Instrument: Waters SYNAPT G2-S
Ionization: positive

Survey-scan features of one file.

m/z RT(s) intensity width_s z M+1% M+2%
692.565 335 3.6e2 8 - - -
550.606 335 6.7e2 4 - - -
448.114 335 6.5e2 3 - - -
867.278 335 5.1e2 25 - - -
274.141 335 4.2e2 14 - - -
156.082 335 4.2e2 24 - - -
946.780 335 4.0e2 19 - - -
118.995 335 3.9e2 25 - - -
106.978 335 3.7e2 23 - - -
697.265 335 3.7e2 10 - - -
354.097 335 3.6e2 16 - - -
263.033 335 3.2e2 4 - - -
177.602 337 4.2e2 32 - - -
151.020 338 5.6e2 14 - - -
444.160 338 5.4e2 11 - - -
467.190 338 5.4e2 11 - - -
140.964 338 5.0e2 17 - - -
336.147 338 4.7e2 35 - - -
371.104 338 5.1e2 10 - - -
183.156 338 4.7e2 17 - - -
280.089 338 4.2e2 23 - - -
85.076 338 7.2e2 7 - - -
165.603 338 6.0e2 21 - - -
329.305 338 5.7e2 11 - - -
351.094 338 5.4e2 11 - - -
177.071 338 4.1e2 43 - - -
350.161 338 3.2e2 25 - - -
341.210 342 3.4e2 20 - - -
133.010 344 5.0e2 11 - - -
200.182 344 4.2e2 27 - - -
656.223 345 4.8e2 10 - - -
256.111 345 3.8e2 13 - - -
348.176 345 3.7e2 10 - - -
214.085 345 3.7e2 18 - - -
321.135 347 6.7e2 10 - - -
375.196 347 5.0e2 14 - - -
691.558 347 4.8e2 7 - - -
367.223 347 4.3e2 21 - - -
395.048 348 7.2e2 44 - - -
692.570 348 6.3e2 5 - - -
308.152 348 6.2e2 16 - - -
259.102 348 6.0e2 40 - - -
170.124 348 5.7e2 17 - - -
343.282 348 5.5e2 5 - - -
126.559 348 5.2e2 12 - - -
238.058 348 5.0e2 9 - - -
298.144 348 3.7e2 6 - - -
208.987 348 3.6e2 68 - - -
220.008 348 3.3e2 7 - - -
280.129 348 4.6e2 28 - - -
366.170 348 4.5e2 4 - - -
255.027 348 4.2e2 49 - - -
111.009 348 4.0e2 17 - - -
331.155 348 3.6e2 7 - - -
169.092 348 3.6e2 14 - - -
185.134 348 3.6e2 4 - - -
324.131 348 3.4e2 5 - - -
213.090 349 7.3e2 57 - - -
120.014 349 4.3e2 15 - - -
309.089 349 3.7e2 9 - - -
156.592 351 5.0e2 38 - - -
226.196 351 4.5e2 17 - - -
467.187 351 5.4e2 26 - - -
323.130 351 4.8e2 17 - - -
254.189 351 4.6e2 21 - - -
253.024 351 4.4e2 38 - - -
651.535 351 4.3e2 11 - - -
275.096 351 3.4e2 13 - - -
317.076 351 7.3e2 23 - - -
666.554 351 5.1e2 28 - - -
161.023 351 4.4e2 6 - - -
280.112 351 3.6e2 37 - - -
116.020 351 3.6e2 29 - - -
156.146 351 3.5e2 49 - - -
814.244 351 3.4e2 31 - - -
250.999 351 6.7e2 4 - - -
97.075 351 4.1e2 49 - - -
424.242 351 3.5e2 47 - - -
297.229 351 3.3e2 30 - - -
697.247 352 3.3e2 5 - - -
83.060 352 3.3e2 47 - - -
179.050 352 3.2e2 10 - - -
86.059 352 6.5e2 25 - - -
233.094 352 4.3e2 14 - - -
378.207 355 3.6e2 20 - - -
96.994 357 4.0e2 42 - - -
211.149 357 3.3e2 35 - - -
321.154 359 4.6e2 73 - - -
148.079 359 3.9e2 74 - - -
156.958 361 6.5e2 47 - - -
365.179 361 5.1e2 15 - - -
118.995 361 3.9e2 27 - - -
388.130 361 3.2e2 13 - - -
120.011 362 4.5e2 4 - - -
283.122 362 3.7e2 22 - - -
351.108 362 3.7e2 13 - - -
183.157 362 3.4e2 5 - - -
379.186 362 3.2e2 14 - - -
335.165 362 3.2e2 12 - - -
264.098 362 5.9e2 13 - - -
325.185 362 5.4e2 27 - - -
287.154 362 4.6e2 30 - - -
140.115 362 4.6e2 20 - - -
298.140 362 4.1e2 28 - - -
267.128 362 3.9e2 15 - - -
300.277 362 3.9e2 28 - - -
298.261 362 3.3e2 45 - - -
299.245 362 3.2e2 27 - - -
138.100 362 3.2e2 19 - - -
157.141 362 5.9e2 17 - - -
232.205 362 4.8e2 38 - - -
350.162 362 4.2e2 7 - - -
280.091 362 4.0e2 16 - - -
365.175 364 4.9e2 16 - - -
165.603 364 4.9e2 20 - - -
213.072 364 4.5e2 45 - - -
374.196 364 3.5e2 16 - - -
368.170 364 3.2e2 6 - - -
111.024 364 5.4e2 16 - - -
142.038 364 4.6e2 7 - - -
383.217 364 4.4e2 27 - - -
127.058 364 3.7e2 82 - - -
87.026 364 3.6e2 40 - - -
371.312 364 3.4e2 12 - - -
236.179 364 3.4e2 14 - - -
340.177 365 6.6e2 52 - - -
127.557 365 4.4e2 11 - - -
239.013 365 4.1e2 12 - - -
214.086 365 3.9e2 6 - - -
213.018 365 3.9e2 25 - - -
659.180 365 5.1e2 11 - - -
183.156 365 4.9e2 13 - - -
218.045 365 4.3e2 41 - - -
275.096 365 3.7e2 10 - - -
123.009 365 3.3e2 46 - - -
132.014 365 6.9e2 18 - - -
93.999 365 3.9e2 10 - - -
383.215 365 3.9e2 14 - - -
157.091 365 3.8e2 30 - - -
361.178 365 6.2e2 42 - - -
305.075 365 4.3e2 31 - - -
348.179 367 6.8e2 10 - - -
277.111 367 5.2e2 59 - - -
246.071 367 5.2e2 61 - - -
129.100 367 3.4e2 28 - - -
127.084 369 5.1e2 22 - - -
341.209 369 4.5e2 47 - - -
230.191 369 3.7e2 28 - - -
238.018 371 6.4e2 66 - - -
172.159 371 4.3e2 11 - - -
322.134 371 4.0e2 34 - - -
378.209 371 3.4e2 18 - - -
133.061 371 3.3e2 10 - - -
169.092 371 3.2e2 14 - - -
173.172 373 6.8e2 63 - - -
213.092 373 6.2e2 12 - - -
144.082 373 3.8e2 14 - - -
177.072 373 3.5e2 30 - - -
329.000 375 4.5e2 15 - - -
381.201 375 7.0e2 41 - - -
301.274 375 5.7e2 14 - - -
659.164 375 5.4e2 12 - - -
125.024 375 3.5e2 8 - - -
314.026 376 6.0e2 18 - - -
241.229 376 5.5e2 6 - - -
140.964 376 5.0e2 37 - - -
413.092 376 4.5e2 6 - - -
339.162 376 3.8e2 20 - - -
281.235 376 3.5e2 33 - - -
350.160 376 3.5e2 5 - - -
367.223 377 4.4e2 24 - - -
368.170 377 4.0e2 17 - - -
224.180 377 4.0e2 18 - - -
393.202 377 3.2e2 7 - - -
348.182 378 5.9e2 43 - - -
325.186 378 4.8e2 20 - - -
238.054 378 4.2e2 30 - - -
236.989 378 4.1e2 23 - - -
348.164 378 6.4e2 38 - - -
391.222 378 4.3e2 44 - - -
165.605 378 4.1e2 10 - - -
365.173 378 4.1e2 5 - - -
238.103 379 7.3e2 22 - - -
424.242 379 4.4e2 15 - - -
651.538 379 3.7e2 30 - - -
253.023 379 3.7e2 30 - - -
264.101 379 3.6e2 21 - - -
213.073 379 3.2e2 11 - - -
309.087 379 6.3e2 49 - - -
335.170 379 4.4e2 27 - - -
273.230 379 3.9e2 65 - - -
424.148 379 3.5e2 27 - - -
486.200 379 3.4e2 8 - - -
205.029 379 3.3e2 71 - - -
697.255 382 5.9e2 21 - - -
467.189 382 4.8e2 26 - - -
673.187 382 4.6e2 21 - - -
178.053 382 4.6e2 12 - - -
457.179 382 3.3e2 10 - - -
321.136 384 6.6e2 11 - - -
234.070 384 4.2e2 23 - - -
366.192 384 4.0e2 8 - - -
264.117 384 3.8e2 24 - - -
214.086 384 3.6e2 10 - - -
250.996 384 3.2e2 34 - - -
199.003 387 7.3e2 19 - - -
178.056 387 3.9e2 9 - - -
221.015 387 7.0e2 42 - - -
257.236 387 7.0e2 56 - - -
660.175 387 6.7e2 9 - - -
291.078 387 4.2e2 24 - - -
236.178 387 3.7e2 16 - - -
280.130 388 5.9e2 33 - - -
220.010 388 3.4e2 21 - - -
445.077 389 6.0e2 25 - - -
412.097 389 5.1e2 16 - - -
264.098 389 4.6e2 26 - - -
300.276 389 3.9e2 27 - - -
323.170 389 5.0e2 40 - - -
161.050 391 6.3e2 20 - - -
551.607 391 3.5e2 10 - - -
351.097 392 7.1e2 29 - - -
317.077 392 4.4e2 8 - - -
126.060 392 3.8e2 34 - - -
325.130 393 6.7e2 6 - - -
692.563 393 3.7e2 8 - - -
211.150 393 3.4e2 13 - - -
316.272 393 3.3e2 11 - - -
276.277 395 4.3e2 64 - - -
252.107 395 3.4e2 11 - - -
150.027 397 6.2e2 10 - - -
238.195 397 5.3e2 8 - - -
151.020 397 3.7e2 19 - - -
199.005 398 5.0e2 10 - - -
233.096 398 6.9e2 35 - - -
455.099 398 4.6e2 4 - - -
218.079 399 3.7e2 14 - - -
117.999 399 6.2e2 5 - - -
347.303 399 3.4e2 8 - - -
269.107 402 4.7e2 2 - - -
254.106 402 3.2e2 26 - - -
281.143 402 6.8e2 12 - - -
252.028 402 3.3e2 9 - - -
449.117 402 3.2e2 10 - - -
293.009 402 5.7e2 4 - - -
221.076 402 5.0e2 13 - - -
348.174 402 3.7e2 10 - - -
304.071 402 3.3e2 34 - - -
374.197 402 3.9e2 14 - - -
363.297 403 4.0e2 5 - - -
293.042 403 4.5e2 8 - - -
238.103 403 4.0e2 13 - - -
427.063 403 3.6e2 11 - - -
281.236 403 3.3e2 3 - - -
348.162 404 5.3e2 4 - - -
511.067 404 4.1e2 18 - - -
382.129 404 3.7e2 7 - - -
133.061 404 3.7e2 23 - - -
269.107 404 3.2e2 11 - - -
264.099 404 3.2e2 3 - - -
321.152 404 4.6e2 4 - - -
214.086 404 4.4e2 5 - - -
448.120 405 3.6e2 8 - - -
291.077 405 3.5e2 6 - - -
395.049 405 4.3e2 9 - - -
178.055 405 4.6e2 12 - - -
253.027 405 4.1e2 10 - - -
321.136 405 4.0e2 8 - - -
361.175 405 3.9e2 13 - - -
659.177 405 6.2e2 10 - - -
473.380 407 3.9e2 22 - - -
329.304 407 3.2e2 7 - - -
142.036 409 3.5e2 10 - - -
293.077 410 6.9e2 8 - - -
264.103 411 3.4e2 7 - - -
556.417 411 3.3e2 17 - - -
298.140 412 3.5e2 12 - - -
118.002 412 5.6e2 1 - - -
412.095 412 4.3e2 3 - - -
193.065 412 3.3e2 10 - - -
164.039 412 3.2e2 7 - - -
117.035 412 6.1e2 2 - - -
331.229 413 4.9e2 3 - - -
212.179 413 5.2e2 2 - - -
275.247 413 4.9e2 3 - - -
252.110 413 4.4e2 2 - - -
173.171 413 4.1e2 11 - - -
468.369 413 5.4e2 18 - - -
461.132 413 3.2e2 4 - - -
363.296 414 7.3e2 14 - - -
161.048 414 5.0e2 3 - - -
233.094 414 4.2e2 2 - - -
244.112 414 5.3e2 5 - - -
128.116 414 4.1e2 6 - - -
154.979 414 3.9e2 1 - - -
257.235 414 3.7e2 2 - - -
341.211 414 3.5e2 3 - - -
512.394 415 6.7e2 6 - - -
251.072 415 6.3e2 4 - - -
654.223 415 4.4e2 4 - - -
382.127 415 4.4e2 19 - - -
348.167 415 4.1e2 1 - - -
511.070 415 3.8e2 8 - - -
380.321 415 3.4e2 4 - - -
353.096 415 4.4e2 7 - - -
252.031 415 3.4e2 11 - - -
351.096 416 3.3e2 4 - - -
319.273 417 6.0e2 13 - - -
117.035 419 6.2e2 5 - - -
281.146 419 3.7e2 2 - - -
255.222 419 3.4e2 10 - - -
193.065 419 3.4e2 9 - - -
424.346 419 6.0e2 10 - - -
284.322 419 4.4e2 19 - - -
91.021 419 3.7e2 5 - - -
407.319 419 5.7e2 7 - - -
293.079 419 3.7e2 9 - - -
666.551 420 3.9e2 10 - - -
659.178 420 3.6e2 6 - - -
380.324 423 3.2e2 6 - - -
273.136 424 4.1e2 6 - - -
148.039 425 5.9e2 1 - - -
354.156 425 3.9e2 1 - - -
233.075 425 3.8e2 1 - - -
332.151 425 5.6e2 5 - - -
237.059 425 6.8e2 6 - - -
238.017 425 3.8e2 15 - - -
263.056 425 3.3e2 10 - - -
309.087 425 3.3e2 1 - - -
178.055 425 4.6e2 10 - - -
666.559 425 3.4e2 6 - - -
121.029 426 4.2e2 7 - - -
654.225 426 3.2e2 3 - - -
174.060 426 4.1e2 4 - - -
120.010 426 3.7e2 4 - - -
120.016 426 4.1e2 4 - - -
132.016 428 6.0e2 4 - - -
221.078 428 4.4e2 4 - - -
360.350 429 3.5e2 8 - - -
233.078 429 5.5e2 14 - - -
161.023 429 4.8e2 25 - - -
348.167 429 3.9e2 9 - - -
257.235 429 3.3e2 13 - - -
348.182 430 4.1e2 9 - - -
199.003 432 3.5e2 14 - - -
411.096 432 5.8e2 3 - - -
127.019 432 4.7e2 8 - - -
255.026 432 3.9e2 2 - - -
133.011 432 3.5e2 3 - - -
265.041 432 5.8e2 12 - - -
389.207 432 4.5e2 1 - - -
238.019 432 3.2e2 3 - - -
338.162 433 4.3e2 4 - - -
337.092 433 3.3e2 6 - - -
377.203 433 3.9e2 2 - - -
132.012 433 5.4e2 1 - - -
333.323 433 4.6e2 2 - - -
348.160 433 3.7e2 4 - - -
360.347 434 4.4e2 1 - - -
255.221 434 3.8e2 3 - - -
233.239 434 3.5e2 6 - - -
214.197 434 7.0e2 9 - - -
106.978 434 4.7e2 8 - - -
443.117 434 4.0e2 6 - - -
348.164 439 6.6e2 9 - - -
221.074 442 3.4e2 10 - - -
205.029 442 3.3e2 4 - - -
411.094 442 6.3e2 11 - - -
240.223 442 3.4e2 10 - - -
360.348 443 4.1e2 1 - - -
293.041 443 4.0e2 4 - - -
158.036 443 3.7e2 12 - - -
281.144 443 3.6e2 11 - - -
363.192 443 3.4e2 14 - - -
117.035 443 5.4e2 14 - - -
295.121 443 4.8e2 2 - - -
96.994 443 4.4e2 4 - - -
199.004 443 4.4e2 3 - - -
126.100 443 3.4e2 2 - - -
128.116 444 4.0e2 1 - - -
363.195 444 3.9e2 1 - - -
221.076 444 4.7e2 3 - - -
87.026 444 3.2e2 10 - - -
389.207 445 6.0e2 2 - - -
161.049 445 4.2e2 3 - - -
257.236 445 4.2e2 3 - - -
360.352 445 3.3e2 1 - - -
337.090 445 7.2e2 2 - - -
377.206 445 5.1e2 9 - - -
365.208 445 4.9e2 7 - - -
120.010 445 3.9e2 2 - - -
96.994 445 3.4e2 1 - - -
150.110 445 3.3e2 2 - - -
221.016 446 4.9e2 2 - - -
348.179 446 4.4e2 13 - - -
233.238 446 3.8e2 2 - - -
665.551 446 3.2e2 9 1 51 -
230.099 446 5.6e2 10 - - -
293.077 446 5.3e2 11 - - -
255.222 446 3.2e2 8 - - -
